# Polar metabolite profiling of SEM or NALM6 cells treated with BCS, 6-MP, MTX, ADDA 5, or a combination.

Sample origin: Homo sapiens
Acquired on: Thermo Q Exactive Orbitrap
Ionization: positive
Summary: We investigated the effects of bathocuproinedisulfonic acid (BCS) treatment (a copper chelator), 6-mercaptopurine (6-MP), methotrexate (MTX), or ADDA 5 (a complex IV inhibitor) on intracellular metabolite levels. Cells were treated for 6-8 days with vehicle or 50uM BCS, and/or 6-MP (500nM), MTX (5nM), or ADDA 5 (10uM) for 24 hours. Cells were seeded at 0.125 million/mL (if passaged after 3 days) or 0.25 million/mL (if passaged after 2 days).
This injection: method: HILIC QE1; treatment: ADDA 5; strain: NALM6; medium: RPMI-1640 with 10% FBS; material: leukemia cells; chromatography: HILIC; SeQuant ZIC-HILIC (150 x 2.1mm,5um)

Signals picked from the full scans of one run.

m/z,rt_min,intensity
124.096,11.42,1.7e5
198.185,11.42,3.9e4
227.175,11.42,3.3e4
87.055,11.42,3.3e4
85.039,11.44,6.0e5
72.068,11.44,3.8e5
284.060,11.44,2.6e5
124.049,11.44,2.1e5
249.071,11.44,1.7e5
263.087,11.44,1.6e5
245.076,11.44,8.9e4
142.938,11.44,7.5e4
103.086,11.44,6.5e4
194.044,11.44,4.3e4
197.092,11.44,3.9e4
178.061,11.44,3.8e4
164.128,11.44,3.5e4
145.133,11.44,3.3e4
205.086,11.47,1.3e5
170.081,11.47,5.4e4
150.026,11.47,4.8e4
124.111,11.47,3.6e4
122.071,11.50,5.6e4
261.993,11.50,5.3e4
151.050,11.50,5.2e4
165.073,11.50,4.1e4
152.081,11.50,3.8e4
428.021,11.50,3.7e4
387.165,11.50,3.6e4
226.159,11.50,3.6e4
457.303,11.50,2.9e4
124.093,11.53,3.5e5
161.070,11.53,5.7e4
242.065,11.53,5.0e4
500.970,11.53,4.4e4
207.086,11.53,4.2e4
193.158,11.53,3.9e4
136.075,11.53,3.9e4
186.039,11.53,3.6e4
171.145,11.53,3.5e4
